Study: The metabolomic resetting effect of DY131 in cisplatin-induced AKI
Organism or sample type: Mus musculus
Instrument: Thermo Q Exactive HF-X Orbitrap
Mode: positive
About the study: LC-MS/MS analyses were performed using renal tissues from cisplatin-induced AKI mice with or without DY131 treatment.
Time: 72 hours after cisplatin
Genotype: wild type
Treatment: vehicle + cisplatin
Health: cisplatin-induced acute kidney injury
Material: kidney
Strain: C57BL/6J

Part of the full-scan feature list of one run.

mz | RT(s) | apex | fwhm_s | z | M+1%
144.1 | 151 | 8.0e4 | 12 | - | -
106.0 | 151 | 6.9e4 | 14 | - | -
96.0 | 151 | 5.9e4 | 11 | - | -
228.2 | 151 | 3.9e4 | 9 | - | -
470.1 | 151 | 3.3e4 | 6 | - | -
138.1 | 152 | 2.1e5 | 32 | - | -
81.0 | 152 | 1.7e5 | 27 | - | -
160.1 | 152 | 9.5e4 | 25 | - | -
237.2 | 152 | 6.9e4 | 25 | - | -
313.3 | 152 | 4.8e4 | 8 | - | -
575.5 | 152 | 4.6e4 | 6 | - | -
438.4 | 152 | 4.5e4 | 5 | - | -
109.1 | 153 | 1.5e5 | 25 | - | -
186.1 | 153 | 1.4e5 | 8 | - | -
326.1 | 153 | 8.8e4 | 14 | - | -
187.1 | 153 | 6.5e4 | 43 | - | -
168.1 | 153 | 4.5e4 | 13 | - | -
166.1 | 153 | 3.6e4 | 7 | - | -
137.0 | 153 | 4.2e5 | 6 | - | -
169.1 | 153 | 2.4e5 | 41 | - | -
866.6 | 153 | 1.6e5 | 14 | - | -
162.1 | 153 | 1.5e5 | 33 | - | -
253.1 | 153 | 1.3e5 | 5 | - | -
340.1 | 153 | 8.7e4 | 9 | - | -
222.1 | 154 | 3.6e5 | 23 | - | -
285.1 | 154 | 2.4e5 | 21 | - | -
247.1 | 154 | 7.4e4 | 18 | - | -
210.0 | 154 | 3.6e4 | 9 | - | -
368.4 | 155 | 3.7e5 | 6 | 1 | 31
165.1 | 155 | 2.9e5 | 20 | - | -
557.3 | 155 | 9.2e4 | 11 | - | -
132.1 | 155 | 8.4e4 | 37 | - | -
85.1 | 155 | 6.5e4 | 10 | - | -
99.1 | 156 | 3.0e5 | 27 | - | -
283.1 | 156 | 2.6e5 | 6 | - | -
157.1 | 156 | 1.3e5 | 5 | - | -
178.1 | 156 | 8.2e4 | 15 | - | -
98.1 | 156 | 7.9e4 | 81 | - | -
272.2 | 156 | 6.6e4 | 5 | - | -
574.3 | 156 | 4.4e4 | 5 | - | -
290.1 | 157 | 1.2e5 | 7 | - | -
159.1 | 157 | 5.3e4 | 17 | - | -
366.3 | 158 | 2.3e5 | 6 | - | -
342.3 | 158 | 1.9e5 | 6 | - | -
339.3 | 158 | 1.5e5 | 9 | - | -
864.6 | 159 | 3.5e5 | 7 | 1 | 58
337.3 | 159 | 1.8e5 | 14 | - | -
336.1 | 159 | 1.5e5 | 3 | - | -
385.3 | 160 | 3.6e5 | 11 | - | -
340.3 | 160 | 2.0e5 | 6 | - | -
200.0 | 160 | 7.3e4 | 24 | - | -
201.0 | 161 | 9.2e4 | 13 | - | -
256.3 | 162 | 2.8e5 | 24 | - | -
338.3 | 162 | 1.3e5 | 5 | - | -
508.3 | 162 | 1.2e5 | 6 | - | -
858.6 | 162 | 4.0e5 | 5 | 1 | 52
860.6 | 162 | 3.3e5 | 5 | - | -
607.5 | 162 | 1.3e5 | 5 | - | -
139.0 | 163 | 3.6e5 | 7 | - | -
738.5 | 163 | 1.7e5 | 6 | - | -
700.5 | 170 | 4.1e5 | 6 | - | -
74.1 | 170 | 1.9e5 | 13 | - | -
201.0 | 170 | 1.4e5 | 15 | - | -
239.1 | 171 | 2.0e5 | 9 | - | -
800.6 | 173 | 2.5e5 | 5 | - | -
603.5 | 173 | 2.3e5 | 5 | - | -
398.8 | 173 | 2.1e5 | 6 | - | -
830.6 | 175 | 1.7e5 | 5 | - | -
704.5 | 176 | 4.2e5 | 5 | - | -
775.6 | 176 | 3.1e5 | 4 | 1 | 78
199.0 | 176 | 3.1e5 | 13 | - | -
692.6 | 176 | 2.7e5 | 4 | 1 | 45
690.5 | 176 | 1.7e5 | 4 | - | -
162.1 | 176 | 9.1e4 | 5 | - | -
207.1 | 176 | 7.2e4 | 5 | - | -
97.0 | 178 | 3.8e5 | 6 | - | -
206.1 | 178 | 2.7e5 | 7 | - | -
285.1 | 178 | 1.8e5 | 6 | - | -
288.3 | 178 | 1.5e5 | 5 | - | -
678.5 | 178 | 1.5e5 | 4 | 1 | 45
81.0 | 178 | 1.3e5 | 6 | - | -
208.2 | 179 | 2.3e5 | 11 | - | -
140.0 | 179 | 1.9e5 | 12 | - | -
100.1 | 179 | 1.2e5 | 5 | - | -
822.6 | 179 | 1.1e5 | 5 | - | -
303.1 | 179 | 6.2e4 | 4 | - | -
286.1 | 179 | 3.9e5 | 5 | - | -
169.1 | 179 | 2.4e5 | 7 | - | -
129.1 | 179 | 1.8e5 | 7 | - | -
171.1 | 179 | 1.4e5 | 7 | - | -
341.3 | 179 | 1.1e5 | 4 | - | -
310.2 | 179 | 6.7e4 | 4 | - | -
126.1 | 180 | 3.0e5 | 10 | - | -
198.0 | 181 | 3.5e5 | 4 | - | -
337.1 | 182 | 4.1e5 | 4 | - | -
93.2 | 185 | 2.0e5 | 9 | - | -
94.0 | 186 | 3.0e5 | 8 | - | -
719.1 | 187 | 3.4e5 | 7 | - | -
130.2 | 190 | 2.9e5 | 4 | - | -
552.1 | 190 | 1.5e5 | 5 | - | -
555.1 | 190 | 1.1e5 | 6 | - | -
872.1 | 190 | 1.1e5 | 6 | - | -
446.1 | 191 | 1.8e5 | 6 | - | -
391.1 | 191 | 1.1e5 | 6 | - | -
550.1 | 191 | 6.7e4 | 4 | - | -
179.0 | 192 | 4.1e5 | 6 | - | -
177.0 | 192 | 4.0e5 | 8 | - | -
340.1 | 192 | 3.6e5 | 8 | - | -
188.1 | 192 | 3.2e5 | 6 | - | -
874.1 | 192 | 1.7e5 | 5 | 1 | 79
873.1 | 192 | 1.3e5 | 6 | - | -
240.1 | 193 | 4.2e5 | 4 | 1 | 11
320.1 | 193 | 3.8e5 | 4 | - | -
148.0 | 193 | 1.5e5 | 9 | - | -
192.1 | 193 | 1.4e5 | 8 | - | -
193.0 | 193 | 1.2e5 | 6 | - | -
89.1 | 193 | 6.7e4 | 6 | - | -
219.1 | 194 | 3.0e5 | 19 | - | -
186.1 | 194 | 2.0e5 | 4 | - | -
157.0 | 194 | 2.0e5 | 9 | - | -
239.1 | 194 | 1.7e5 | 5 | - | -
210.0 | 194 | 9.2e4 | 8 | - | -
194.0 | 194 | 8.2e4 | 6 | - | -
303.1 | 194 | 7.9e4 | 4 | - | -
97.0 | 195 | 2.7e5 | 15 | - | -
200.0 | 195 | 2.3e5 | 9 | - | -
127.1 | 195 | 9.8e4 | 22 | - | -
90.1 | 195 | 8.9e4 | 7 | - | -
81.0 | 195 | 8.8e4 | 20 | - | -
210.2 | 195 | 6.7e4 | 5 | - | -
141.0 | 195 | 6.1e4 | 13 | - | -
109.1 | 195 | 4.6e4 | 11 | - | -
247.1 | 196 | 1.4e5 | 19 | - | -
272.1 | 196 | 1.4e5 | 8 | - | -
572.3 | 196 | 1.3e5 | 4 | - | -
132.1 | 196 | 8.2e4 | 10 | - | -
866.6 | 196 | 7.1e4 | 4 | - | -
256.3 | 196 | 6.7e4 | 5 | - | -
187.1 | 196 | 6.0e4 | 10 | - | -
143.1 | 196 | 5.0e4 | 24 | - | -
125.1 | 197 | 3.7e5 | 27 | - | -
169.1 | 197 | 2.9e5 | 25 | - | -
279.2 | 197 | 2.1e5 | 7 | - | -
170.1 | 197 | 1.5e5 | 5 | - | -
152.1 | 197 | 9.5e4 | 6 | - | -
253.1 | 197 | 7.5e4 | 4 | - | -
98.1 | 197 | 7.1e4 | 24 | - | -
80.1 | 197 | 6.2e4 | 10 | - | -
764.5 | 197 | 3.2e4 | 8 | - | -
530.3 | 198 | 2.2e5 | 4 | - | -
554.2 | 198 | 1.9e5 | 9 | - | -
326.1 | 198 | 1.0e5 | 19 | - | -
237.2 | 198 | 7.7e4 | 24 | - | -
740.5 | 198 | 5.9e4 | 6 | - | -
818.6 | 198 | 5.1e4 | 8 | - | -
725.6 | 198 | 3.1e5 | 7 | 1 | 46
220.0 | 198 | 3.0e5 | 7 | - | -
199.0 | 198 | 2.9e5 | 19 | - | -
140.1 | 198 | 1.6e5 | 5 | - | -
476.4 | 198 | 1.5e5 | 4 | - | -
732.6 | 198 | 1.4e5 | 6 | - | -
391.8 | 198 | 1.4e5 | 6 | - | -
478.4 | 198 | 9.6e4 | 4 | - | -
118.1 | 198 | 9.4e4 | 31 | - | -
722.5 | 198 | 8.6e4 | 4 | - | -
135.6 | 198 | 7.0e4 | 9 | - | -
286.1 | 198 | 5.9e4 | 8 | - | -
739.5 | 198 | 4.5e4 | 5 | - | -
140.0 | 199 | 2.6e5 | 22 | - | -
201.0 | 199 | 1.4e5 | 15 | - | -
246.2 | 199 | 1.3e5 | 4 | - | -
392.3 | 199 | 9.9e4 | 5 | - | -
723.5 | 200 | 1.6e5 | 7 | - | -
242.1 | 200 | 1.5e5 | 5 | - | -
741.5 | 200 | 1.5e5 | 6 | - | -
74.1 | 200 | 7.5e4 | 13 | - | -
225.0 | 200 | 7.1e4 | 5 | - | -
218.1 | 201 | 2.2e5 | 6 | - | -
289.1 | 201 | 1.0e5 | 7 | - | -
180.0 | 201 | 7.7e4 | 7 | - | -
96.0 | 201 | 6.5e4 | 30 | - | -
285.1 | 202 | 2.7e5 | 21 | - | -
288.3 | 202 | 1.5e5 | 19 | - | -
158.1 | 202 | 1.3e5 | 4 | - | -
261.1 | 202 | 9.4e4 | 5 | - | -
155.1 | 202 | 5.9e4 | 23 | - | -
147.0 | 203 | 2.8e5 | 18 | - | -
130.1 | 203 | 2.1e5 | 6 | - | -
315.2 | 203 | 1.7e5 | 5 | - | -
583.9 | 203 | 1.1e5 | 4 | - | -
358.3 | 203 | 9.5e4 | 4 | - | -
834.6 | 203 | 7.8e4 | 10 | - | -
95.1 | 203 | 7.7e4 | 14 | - | -
244.1 | 203 | 4.7e4 | 15 | - | -
504.3 | 204 | 2.6e5 | 4 | - | -
505.3 | 204 | 2.5e5 | 4 | - | -
491.3 | 204 | 1.5e5 | 4 | - | -
707.6 | 204 | 1.5e5 | 5 | - | -
199.1 | 204 | 1.5e5 | 14 | - | -
505.8 | 204 | 1.5e5 | 4 | - | -
282.1 | 204 | 1.5e5 | 6 | - | -
504.8 | 204 | 1.4e5 | 4 | - | -
303.1 | 204 | 1.2e5 | 13 | - | -
584.4 | 204 | 1.2e5 | 3 | - | -
251.0 | 204 | 1.2e5 | 16 | - | -
583.4 | 204 | 1.1e5 | 3 | - | -
497.9 | 204 | 8.5e4 | 4 | - | -
451.3 | 204 | 7.5e4 | 8 | - | -
365.1 | 204 | 6.1e4 | 6 | - | -
783.6 | 205 | 2.9e5 | 5 | - | -
190.5 | 205 | 2.5e5 | 4 | - | -
339.1 | 205 | 2.4e5 | 4 | - | -
178.1 | 205 | 2.0e5 | 5 | - | -
328.1 | 205 | 2.0e5 | 4 | - | -
355.0 | 205 | 2.0e5 | 5 | - | -
204.1 | 205 | 9.8e4 | 4 | - | -
141.1 | 205 | 5.5e4 | 6 | - | -
422.3 | 206 | 3.3e5 | 3 | - | -
88.1 | 206 | 2.8e5 | 15 | - | -
113.0 | 206 | 1.9e5 | 15 | - | -
298.0 | 206 | 1.9e5 | 7 | - | -
140.1 | 206 | 1.5e5 | 9 | - | -
336.6 | 206 | 1.4e5 | 4 | - | -
132.1 | 206 | 1.0e5 | 8 | - | -
149.0 | 206 | 8.3e4 | 4 | - | -
310.2 | 206 | 7.8e4 | 29 | - | -
450.8 | 207 | 2.6e5 | 4 | - | -
529.3 | 207 | 2.2e5 | 3 | - | -
442.3 | 207 | 2.2e5 | 6 | - | -
97.0 | 207 | 1.8e5 | 12 | - | -
727.6 | 207 | 1.5e5 | 8 | - | -
328.2 | 207 | 1.3e5 | 8 | - | -
442.8 | 207 | 1.2e5 | 5 | - | -
301.1 | 207 | 1.2e5 | 9 | - | -
271.1 | 208 | 4.2e5 | 5 | - | -
86.1 | 208 | 2.6e5 | 36 | - | -
156.1 | 208 | 1.6e5 | 4 | - | -
212.2 | 208 | 4.3e4 | 13 | - | -
717.6 | 208 | 3.8e5 | 4 | 1 | 34
245.2 | 208 | 3.6e5 | 5 | 1 | 17
436.4 | 208 | 1.9e5 | 4 | - | -
715.6 | 208 | 1.3e5 | 5 | - | -
194.1 | 208 | 1.3e5 | 23 | - | -
391.8 | 209 | 4.2e5 | 5 | - | -
723.5 | 209 | 3.1e5 | 5 | 1 | 38
722.5 | 209 | 2.8e5 | 5 | - | -
741.5 | 209 | 2.8e5 | 5 | 1 | 48
723.0 | 209 | 1.9e5 | 4 | - | -
392.3 | 209 | 1.9e5 | 5 | - | -
122.5 | 209 | 1.7e5 | 22 | - | -
722.0 | 209 | 1.5e5 | 4 | - | -
434.3 | 209 | 1.2e5 | 5 | - | -
390.9 | 209 | 1.1e5 | 9 | - | -
265.2 | 209 | 1.1e5 | 6 | - | -
412.3 | 209 | 9.9e4 | 5 | - | -
216.1 | 209 | 6.6e4 | 4 | - | -
230.1 | 210 | 2.6e5 | 5 | - | -
721.5 | 210 | 1.7e5 | 4 | - | -
109.1 | 210 | 1.0e5 | 5 | - | -
739.5 | 210 | 9.0e4 | 5 | - | -
172.1 | 210 | 8.5e4 | 7 | - | -
180.0 | 210 | 4.7e4 | 8 | - | -
368.3 | 211 | 3.9e5 | 5 | 1 | 27
862.6 | 211 | 3.1e5 | 4 | 1 | 36
183.0 | 211 | 2.3e5 | 6 | - | -
144.0 | 211 | 1.5e5 | 4 | - | -
408.3 | 212 | 2.4e5 | 4 | - | -
228.0 | 212 | 9.1e4 | 3 | - | -
337.2 | 212 | 3.4e4 | 4 | - | -
105.0 | 212 | 3.0e4 | 5 | - | -
608.5 | 213 | 2.0e5 | 4 | - | -
831.7 | 213 | 9.8e4 | 5 | - | -
324.1 | 213 | 9.6e4 | 6 | - | -
209.1 | 213 | 9.1e4 | 7 | - | -
337.3 | 213 | 7.8e4 | 6 | - | -
225.0 | 213 | 7.8e4 | 4 | - | -
734.6 | 213 | 6.8e4 | 8 | - | -
226.2 | 214 | 2.1e5 | 6 | - | -
366.3 | 214 | 5.9e4 | 5 | - | -
928.6 | 215 | 4.2e5 | 5 | - | -
115.1 | 215 | 3.3e5 | 6 | - | -
649.5 | 215 | 2.2e5 | 5 | - | -
250.1 | 215 | 1.7e5 | 5 | - | -
95.1 | 215 | 5.2e4 | 5 | - | -
542.3 | 216 | 3.6e5 | 5 | - | -
885.5 | 216 | 3.4e5 | 5 | 1 | 77
580.4 | 216 | 2.6e5 | 4 | - | -
342.3 | 216 | 1.5e5 | 5 | - | -
926.6 | 216 | 1.2e5 | 5 | - | -
807.6 | 216 | 9.0e4 | 10 | - | -
414.4 | 217 | 4.2e5 | 4 | - | -
182.0 | 217 | 3.2e5 | 24 | - | -
120.0 | 217 | 2.9e5 | 4 | - | -
195.1 | 217 | 2.5e5 | 4 | - | -
256.3 | 217 | 8.1e4 | 14 | - | -
856.5 | 217 | 7.5e4 | 6 | - | -
259.1 | 217 | 4.2e5 | 5 | - | -
518.3 | 217 | 3.7e5 | 3 | - | -
385.3 | 217 | 3.6e5 | 5 | - | -
876.6 | 217 | 3.3e5 | 4 | - | -
719.6 | 217 | 2.4e5 | 5 | - | -
859.5 | 217 | 2.3e5 | 5 | - | -
231.2 | 218 | 2.6e5 | 5 | - | -
315.1 | 218 | 2.3e5 | 8 | - | -
826.6 | 218 | 6.7e4 | 4 | - | -
204.1 | 219 | 3.9e5 | 4 | - | -
548.4 | 219 | 3.3e5 | 5 | - | -
233.1 | 219 | 3.2e5 | 3 | - | -
880.6 | 219 | 2.4e5 | 5 | 1 | 54
264.1 | 219 | 2.0e5 | 10 | - | -
308.0 | 219 | 1.7e5 | 4 | - | -
158.1 | 219 | 1.6e5 | 5 | - | -
878.6 | 219 | 1.4e5 | 7 | - | -
187.1 | 219 | 1.3e5 | 8 | - | -
863.6 | 219 | 1.3e5 | 7 | 1 | 55
470.4 | 220 | 4.2e5 | 5 | - | -
562.3 | 220 | 2.8e5 | 4 | - | -
840.6 | 220 | 1.6e5 | 6 | - | -
132.1 | 221 | 1.1e5 | 8 | - | -
333.1 | 221 | 9.5e4 | 20 | - | -
1019.7 | 222 | 3.8e5 | 3 | 1 | 60
808.5 | 222 | 3.7e5 | 8 | - | -
316.2 | 222 | 2.9e5 | 5 | - | -
337.3 | 222 | 2.7e5 | 7 | - | -
835.5 | 222 | 1.5e5 | 8 | - | -
852.6 | 222 | 1.3e5 | 6 | - | -
493.3 | 224 | 2.8e5 | 5 | - | -
577.5 | 224 | 2.2e5 | 7 | 1 | 43
605.5 | 224 | 1.5e5 | 8 | - | -
124.1 | 224 | 8.4e4 | 37 | - | -
760.5 | 225 | 3.3e5 | 5 | 1 | 36
576.5 | 225 | 2.1e5 | 9 | - | -
762.5 | 225 | 1.6e5 | 5 | - | -
341.3 | 226 | 4.1e5 | 5 | - | -
339.3 | 226 | 2.3e5 | 10 | - | -
95.1 | 226 | 1.3e5 | 7 | - | -
238.1 | 226 | 1.1e5 | 5 | - | -
254.1 | 226 | 3.8e4 | 5 | - | -
220.0 | 227 | 1.0e5 | 7 | - | -
241.1 | 227 | 6.9e4 | 5 | - | -
236.1 | 227 | 6.8e4 | 6 | - | -
284.0 | 227 | 5.7e4 | 5 | - | -
127.1 | 227 | 3.3e4 | 8 | - | -
186.1 | 227 | 2.3e4 | 6 | - | -
205.1 | 228 | 2.4e5 | 11 | - | -
226.2 | 228 | 2.1e5 | 24 | 1 | 16
328.2 | 228 | 5.4e4 | 8 | - | -
257.2 | 229 | 3.1e4 | 7 | - | -
74.1 | 229 | 3.0e4 | 7 | - | -
196.2 | 229 | 2.4e4 | 6 | - | -
452.3 | 230 | 1.0e5 | 5 | - | -
194.1 | 230 | 7.2e4 | 13 | - | -
98.1 | 230 | 4.2e4 | 6 | - | -
464.3 | 231 | 2.7e5 | 6 | - | -
120.1 | 231 | 2.1e5 | 7 | - | -
310.2 | 231 | 1.9e5 | 5 | - | -
267.1 | 231 | 1.1e5 | 4 | - | -
134.0 | 231 | 6.5e4 | 6 | - | -
195.0 | 231 | 3.8e4 | 8 | - | -
152.1 | 231 | 3.6e4 | 6 | - | -
162.1 | 231 | 2.2e4 | 6 | - | -
153.1 | 232 | 1.4e5 | 7 | - | -
164.0 | 232 | 9.2e4 | 3 | - | -
783.6 | 232 | 8.6e4 | 14 | - | -
237.2 | 232 | 6.6e4 | 8 | - | -
322.2 | 232 | 5.5e4 | 6 | - | -
212.2 | 232 | 2.8e4 | 6 | - | -
231.1 | 233 | 4.2e5 | 5 | - | -
102.1 | 233 | 3.5e5 | 11 | - | -
384.3 | 233 | 2.1e5 | 5 | - | -
83.1 | 233 | 2.0e5 | 63 | - | -
135.1 | 233 | 6.4e4 | 5 | - | -
135.6 | 233 | 5.7e4 | 8 | - | -
252.2 | 233 | 4.4e4 | 8 | - | -
201.0 | 233 | 3.8e4 | 8 | - | -
200.1 | 234 | 9.9e4 | 9 | - | -
217.1 | 234 | 8.1e4 | 11 | - | -
174.1 | 234 | 4.4e4 | 3 | - | -
81.0 | 234 | 3.8e4 | 11 | - | -
154.0 | 234 | 3.6e4 | 7 | - | -
214.1 | 236 | 2.1e5 | 6 | - | -
188.1 | 236 | 8.6e4 | 8 | - | -
119.0 | 237 | 3.2e5 | 5 | - | -
560.2 | 237 | 2.0e5 | 8 | - | -
94.0 | 237 | 1.5e5 | 5 | - | -
170.1 | 237 | 1.4e5 | 5 | - | -
408.1 | 237 | 1.2e5 | 5 | - | -
91.1 | 237 | 4.3e4 | 13 | - | -
556.1 | 238 | 3.3e5 | 5 | - | -
782.6 | 238 | 2.3e5 | 12 | - | -
379.1 | 238 | 1.3e5 | 6 | - | -
422.1 | 238 | 9.8e4 | 7 | - | -
690.2 | 238 | 8.4e4 | 4 | - | -
758.6 | 238 | 2.5e5 | 10 | 1 | 58
512.3 | 238 | 2.5e5 | 5 | - | -
377.1 | 238 | 2.0e5 | 6 | - | -
108.1 | 238 | 2.0e5 | 51 | - | -
160.1 | 238 | 1.3e5 | 11 | - | -
264.1 | 238 | 1.2e5 | 6 | - | -
256.3 | 238 | 7.5e4 | 12 | - | -
